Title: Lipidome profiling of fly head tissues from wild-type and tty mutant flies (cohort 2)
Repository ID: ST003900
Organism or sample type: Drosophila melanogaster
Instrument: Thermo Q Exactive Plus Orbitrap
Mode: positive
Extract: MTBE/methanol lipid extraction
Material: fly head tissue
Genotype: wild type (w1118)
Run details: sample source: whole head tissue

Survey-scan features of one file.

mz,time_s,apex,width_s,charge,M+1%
671.558,894,1.4e5,8,-,-
751.664,894,1.4e5,12,-,-
755.421,895,8.6e5,4,-,-
767.442,895,6.0e5,15,-,-
813.657,895,5.4e5,21,-,-
624.592,895,5.1e5,10,1,46
807.689,895,3.6e5,13,-,-
811.641,895,2.6e5,12,-,-
796.455,895,2.6e5,8,1,38
750.660,895,2.4e5,9,-,-
654.603,895,1.9e5,9,-,-
692.581,895,1.6e5,12,-,-
502.367,895,1.2e5,12,-,-
677.511,896,7.9e5,8,-,-
792.502,896,5.4e5,9,1,16
673.537,896,3.5e5,8,1,48
393.314,896,2.1e5,10,-,-
791.499,897,1.0e6,11,-,-
685.616,897,8.3e5,7,1,26
806.686,897,7.1e5,13,-,-
678.514,897,3.5e5,8,-,-
712.645,897,3.0e5,8,1,69
697.606,897,1.9e5,6,-,-
878.780,897,1.6e5,19,1,68
760.621,897,1.5e5,3,-,-
711.553,899,2.1e5,10,1,58
782.686,899,1.0e6,11,1,57
706.597,899,1.0e6,12,1,49
756.671,899,4.1e5,9,1,49
838.749,899,4.1e5,10,-,-
833.704,899,2.3e5,10,-,-
664.546,899,2.0e5,10,-,-
822.716,899,1.7e5,18,-,-
788.647,899,1.6e5,16,-,-
607.566,899,1.5e5,15,1,61
820.701,899,1.3e5,13,-,-
698.628,900,1.8e5,9,-,-
650.608,900,1.3e5,11,-,-
788.420,901,5.5e5,10,-,-
858.716,901,2.0e5,10,1,71
843.704,901,1.9e5,10,-,-
899.756,901,1.6e5,10,1,54
642.603,902,2.7e5,11,-,-
1012.829,903,1.2e5,9,-,-
784.457,904,9.3e5,9,-,-
703.526,904,6.7e5,10,1,57
458.420,904,4.4e5,48,-,-
797.784,904,4.0e5,17,-,-
868.416,904,3.9e5,9,-,-
668.618,904,3.8e5,8,1,45
832.701,904,3.0e5,12,-,-
520.436,904,2.7e5,20,-,-
839.752,904,2.3e5,12,-,-
852.540,904,2.1e5,10,-,-
803.390,904,1.9e5,10,-,-
600.592,904,1.7e5,6,-,-
712.633,904,1.3e5,4,-,-
723.623,904,1.3e5,5,-,-
764.432,904,1.2e5,9,-,-
685.605,905,7.9e5,6,1,14
802.387,905,4.8e5,10,-,-
379.251,905,4.4e5,119,-,-
768.697,905,4.2e5,7,-,-
851.537,905,4.1e5,8,-,-
869.420,905,1.7e5,10,-,-
811.496,905,1.2e5,9,-,-
809.704,906,1.0e6,12,-,-
675.553,906,6.5e5,9,1,56
841.689,906,3.4e5,10,-,-
769.556,906,3.3e5,10,1,46
699.552,906,3.1e5,10,1,35
778.655,906,3.0e5,12,-,-
732.612,906,2.8e5,10,-,-
534.451,906,1.7e5,41,-,-
643.606,906,1.5e5,11,-,-
788.406,906,1.4e5,7,-,-
789.411,906,1.3e5,9,-,-
332.149,907,2.4e5,63,-,-
626.608,907,2.3e5,8,1,41
720.613,907,7.8e5,10,1,40
565.910,907,5.0e5,82,-,-
736.645,907,4.8e5,7,-,-
729.542,907,3.2e5,6,1,44
820.534,907,2.8e5,7,-,-
502.367,907,1.9e5,6,-,-
616.565,907,1.4e5,9,-,-
725.568,907,1.4e5,9,1,50
701.568,908,6.9e5,8,1,64
739.584,908,5.3e5,10,1,60
839.672,908,5.0e5,5,1,43
795.474,908,3.2e5,8,1,51
774.732,908,1.9e5,10,-,-
795.571,908,1.5e5,7,-,-
652.623,908,1.5e5,12,-,-
794.712,908,1.4e5,5,-,-
801.649,908,1.4e5,6,1,81
740.711,908,1.4e5,10,1,76
824.487,908,1.4e5,12,-,-
819.530,910,5.6e5,9,-,-
706.545,910,5.1e5,8,-,-
861.736,910,3.6e5,8,-,-
798.787,910,2.6e5,17,-,-
1099.614,910,1.6e5,8,1,65
459.423,910,1.5e5,11,-,-
699.593,910,1.4e5,9,-,-
733.615,910,1.4e5,11,-,-
804.706,910,3.9e5,11,-,-
450.333,910,1.8e5,8,-,-
332.330,910,1.2e5,19,-,-
747.527,910,1.2e5,5,-,-
714.623,911,1.5e5,9,-,-
684.045,911,1.5e5,8,-,-
771.570,912,7.6e5,8,1,45
771.716,912,6.9e5,9,1,18
860.732,912,6.1e5,10,-,-
793.709,912,6.0e5,11,-,-
804.670,912,2.2e5,17,1,53
749.547,912,2.2e5,8,-,-
819.725,912,1.8e5,17,-,-
892.795,912,1.5e5,15,-,-
648.461,912,7.0e5,10,1,26
810.717,912,6.8e5,11,-,-
784.702,912,2.2e5,6,1,53
685.181,912,1.9e5,9,-,-
707.549,912,1.7e5,7,-,-
812.723,912,1.7e5,5,-,-
554.425,912,1.6e5,12,-,-
886.747,912,1.5e5,8,-,-
441.384,912,1.5e5,4,-,-
445.277,912,1.4e5,3,-,-
920.826,912,1.4e5,15,-,-
326.253,912,1.2e5,8,-,-
724.633,913,3.5e5,5,-,-
818.721,913,2.8e5,19,-,-
865.687,913,1.6e5,9,-,-
906.810,913,1.5e5,11,1,88
467.381,913,1.4e5,9,-,-
466.373,913,1.2e5,7,-,-
440.381,914,7.1e5,10,-,-
811.721,914,5.1e5,6,-,-
725.638,914,2.8e5,5,-,-
727.564,914,2.6e5,7,-,-
842.690,914,2.5e5,6,-,-
866.778,914,2.3e5,8,1,73
727.583,914,2.2e5,12,-,-
728.587,914,1.8e5,8,-,-
805.710,914,1.7e5,9,-,-
928.791,914,1.5e5,11,-,-
564.988,914,1.5e5,9,-,-
798.637,914,1.4e5,8,-,-
374.326,914,1.2e5,11,-,-
811.483,915,3.3e5,3,-,-
472.435,915,3.2e5,4,-,-
927.787,915,1.9e5,12,-,-
504.383,915,1.6e5,18,-,-
344.157,915,1.5e5,22,-,-
746.628,915,1.5e5,15,-,-
813.491,915,1.2e5,7,-,-
761.646,916,4.6e5,10,-,-
751.654,916,2.2e5,2,-,-
628.622,916,1.2e5,10,-,-
356.279,917,1.3e5,16,-,-
797.586,918,4.1e5,10,-,-
394.352,918,1.2e5,7,-,-
731.557,918,6.9e5,11,1,60
764.676,918,6.4e5,5,-,-
826.819,918,2.4e5,13,-,-
879.568,918,2.0e5,12,1,58
466.397,918,1.9e5,14,-,-
851.751,918,1.8e5,15,-,-
832.239,918,1.6e5,6,-,-
468.389,918,1.2e5,3,-,-
760.644,919,9.2e5,12,-,-
749.647,919,7.8e5,10,1,22
464.292,919,1.3e5,11,-,-
424.362,919,1.3e5,3,-,-
812.488,920,4.2e5,9,-,-
714.639,920,3.9e5,8,-,-
798.590,920,2.2e5,11,-,-
761.587,920,1.2e5,6,-,-
824.732,920,1.2e5,6,-,-
465.393,920,7.6e5,10,-,-
743.605,920,6.8e5,7,-,-
863.751,920,5.6e5,9,-,-
808.728,920,5.4e5,6,-,-
757.573,920,4.8e5,7,-,-
704.587,920,3.8e5,9,1,38
806.686,920,3.8e5,10,-,-
786.659,920,2.8e5,10,-,-
823.602,920,2.4e5,7,1,57
478.389,920,2.2e5,4,-,-
803.665,920,1.7e5,12,-,-
519.440,920,1.6e5,10,-,-
753.599,920,1.5e5,5,-,-
785.587,920,1.5e5,5,-,-
740.638,920,1.4e5,12,-,-
634.540,920,1.4e5,5,-,-
453.393,921,1.3e5,8,-,-
644.597,921,2.3e5,6,1,59
491.409,922,1.6e5,4,-,-
813.657,922,1.5e5,8,-,-
783.588,922,1.4e5,5,-,-
703.584,922,8.6e5,7,-,-
729.599,922,8.0e5,8,1,49
862.748,922,8.0e5,11,-,-
888.763,922,2.4e5,7,-,-
812.500,922,2.1e5,12,-,-
850.748,922,2.1e5,15,-,-
823.505,922,2.0e5,7,-,-
867.703,922,1.8e5,11,-,-
787.662,922,1.3e5,9,-,-
774.658,923,5.0e5,9,1,49
701.639,923,3.3e5,11,-,-
878.780,923,1.7e5,11,-,-
727.652,924,2.3e5,5,-,-
507.423,924,1.2e5,11,-,-
847.756,924,6.0e5,13,-,-
825.815,924,3.9e5,16,-,-
720.607,924,3.3e5,8,-,-
790.691,924,3.2e5,5,-,-
765.668,924,3.2e5,5,-,-
847.561,924,2.9e5,6,-,-
802.763,924,2.5e5,9,-,-
756.617,924,1.7e5,10,-,-
686.504,924,1.5e5,7,-,-
734.575,925,3.8e5,9,-,-
800.606,925,3.5e5,7,-,-
742.654,925,1.4e5,4,-,-
838.747,926,4.7e5,10,1,53
755.616,926,3.5e5,11,-,-
753.669,926,2.8e5,6,-,-
803.766,926,1.7e5,7,-,-
464.348,926,1.3e5,9,-,-
785.732,926,1.1e6,9,1,22
733.573,926,9.4e5,6,-,-
846.753,926,8.0e5,17,-,-
742.682,926,6.3e5,7,1,24
799.601,926,5.7e5,7,-,-
467.383,926,1.4e5,3,-,-
864.763,927,6.5e5,10,-,-
872.770,927,2.4e5,8,-,-
795.706,927,1.4e5,3,-,-
859.756,927,1.2e5,4,-,-
793.629,927,2.8e5,11,-,-
510.399,927,1.6e5,33,-,-
496.443,928,6.9e5,10,1,26
486.355,928,2.1e5,8,-,-
780.687,928,2.0e5,6,-,-
767.694,928,1.0e6,5,-,-
811.746,928,6.9e5,8,-,-
865.767,928,4.9e5,10,-,-
713.247,928,2.1e5,12,-,-
495.412,928,2.0e5,6,-,-
739.296,928,1.9e5,9,-,-
468.388,928,1.4e5,3,-,-
368.264,929,1.4e5,4,-,-
374.326,929,1.2e5,7,-,-
839.529,930,9.1e5,12,-,-
792.707,930,6.6e5,4,-,-
481.425,930,1.6e5,15,-,-
467.374,930,1.4e5,9,-,-
825.618,931,3.9e5,13,1,79
721.632,931,3.0e5,7,-,-
402.227,931,2.6e5,11,-,-
740.521,931,1.7e5,8,-,-
344.157,931,1.4e5,6,-,-
438.378,931,1.3e5,10,-,-
858.752,931,2.4e5,11,-,-
730.531,931,1.8e5,4,-,-
814.690,932,7.4e5,12,-,-
759.589,932,6.2e5,11,-,-
778.679,932,4.1e5,6,-,-
712.042,932,2.0e5,10,-,-
866.769,932,1.9e5,4,-,-
467.383,932,1.5e5,4,-,-
907.598,932,1.5e5,6,-,-
793.710,932,6.3e5,5,-,-
826.766,932,1.8e5,7,-,-
738.024,932,1.8e5,10,-,-
495.431,932,1.8e5,6,-,-
768.669,933,2.3e5,7,-,-
840.520,933,2.0e5,7,-,-
890.779,933,2.5e5,15,1,73
772.639,933,2.1e5,9,-,-
309.226,934,3.3e5,5,-,-
843.478,934,2.9e5,11,-,-
771.637,935,1.0e6,8,-,-
815.695,935,4.7e5,13,-,-
897.752,935,4.7e5,9,-,-
760.592,935,3.6e5,9,-,-
872.768,935,2.2e5,6,-,-
804.696,935,1.4e5,2,-,-
851.777,935,3.4e5,9,-,-
786.606,935,2.5e5,10,-,-
521.439,935,1.5e5,13,-,-
841.689,935,1.4e5,4,-,-
842.476,936,6.3e5,13,-,-
882.731,936,1.1e6,8,1,57
729.670,936,4.2e5,9,-,-
853.846,936,3.5e5,13,-,-
732.618,936,3.4e5,9,1,38
851.633,936,2.8e5,7,-,-
721.634,936,2.8e5,8,-,-
536.957,936,1.5e5,17,-,-
384.207,936,1.4e5,6,-,-
534.451,936,1.3e5,8,-,-
768.688,937,5.0e5,8,-,-
794.702,937,2.1e5,7,-,-
689.558,937,2.0e5,3,-,-
550.627,937,1.3e5,7,-,-
308.279,937,1.6e5,7,-,-
796.630,938,1.1e6,8,1,35
803.693,938,7.0e5,10,-,-
519.440,938,3.8e5,10,1,42
852.636,938,1.6e5,6,-,-
481.424,938,1.4e5,7,-,-
564.988,938,1.2e5,5,-,-
757.631,938,8.6e5,7,1,58
731.616,938,6.3e5,9,-,-
896.748,938,5.9e5,8,-,-
785.603,938,5.6e5,10,-,-
444.274,938,3.4e5,43,-,-
819.614,938,2.6e5,8,-,-
840.685,938,2.4e5,9,-,-
750.558,938,2.3e5,5,-,-
672.628,938,1.7e5,6,-,-
548.475,938,1.5e5,8,-,-
466.373,938,1.3e5,5,-,-
468.389,938,1.2e5,5,-,-
811.619,939,3.0e5,4,-,-
770.714,939,2.9e5,3,-,-
781.629,939,1.4e5,9,-,-
886.784,940,6.9e5,8,1,66
821.662,940,6.6e5,7,1,58
783.646,940,5.5e5,7,1,60
900.799,940,5.2e5,7,-,-
828.780,940,1.4e5,3,-,-
744.687,940,7.3e5,9,-,-
380.279,940,1.9e5,5,-,-
482.405,940,1.8e5,8,-,-
932.826,940,1.7e5,8,-,-
332.149,940,1.4e5,8,-,-
450.276,940,1.4e5,5,-,-
432.331,940,1.3e5,5,-,-
510.399,941,1.3e5,11,-,-
781.698,942,4.2e5,6,-,-
901.803,942,3.1e5,15,-,-
524.475,942,1.4e5,6,-,-
788.624,943,3.6e5,9,-,-
866.778,943,2.4e5,7,-,-
854.652,943,2.3e5,12,-,-
796.700,943,1.7e5,4,-,-
463.345,944,7.9e5,135,-,-
761.604,944,4.3e5,6,-,-
827.634,944,3.1e5,5,-,-
497.447,944,3.0e5,7,-,-
742.537,944,2.0e5,7,-,-
766.019,944,2.0e5,12,-,-
486.355,944,1.9e5,3,-,-
663.453,944,1.9e5,11,-,-
767.363,944,1.6e5,9,-,-
478.388,944,1.5e5,9,-,-
629.059,944,1.3e5,7,-,-
828.707,944,2.2e5,3,-,-
495.413,945,1.5e5,6,-,-
827.778,945,8.1e5,10,-,-
853.649,945,3.9e5,10,-,-
686.503,945,1.5e5,12,-,-
594.943,945,1.4e5,17,-,-
821.741,946,8.6e5,3,-,-
806.712,946,7.6e5,8,1,32
523.471,946,3.8e5,12,-,-
814.767,946,2.4e5,6,-,-
523.462,946,2.1e5,11,-,-
466.373,946,1.5e5,6,-,-
809.662,946,1.9e5,10,-,-
521.418,946,1.2e5,7,-,-
749.664,947,4.3e5,7,-,-
522.459,947,9.1e5,10,-,-
787.619,947,5.5e5,11,-,-
839.778,948,1.1e6,10,-,-
867.558,948,3.8e5,10,-,-
598.451,948,2.3e5,10,-,-
793.413,948,1.6e5,6,-,-
344.227,948,1.4e5,3,-,-
716.522,948,1.7e5,18,-,-
756.698,949,9.6e5,12,1,21
547.471,949,8.8e5,10,1,41
870.506,949,2.4e5,14,-,-
868.738,949,2.3e5,12,-,-
380.279,949,1.9e5,13,-,-
879.810,949,6.4e5,10,-,-
533.884,949,2.2e5,46,-,-
731.577,949,2.1e5,5,-,-
438.378,949,1.9e5,11,-,-
760.648,949,1.6e5,8,-,-
745.555,949,1.6e5,8,-,-
775.679,950,2.9e5,11,-,-
879.664,950,2.5e5,12,-,-
750.668,950,2.1e5,5,-,-
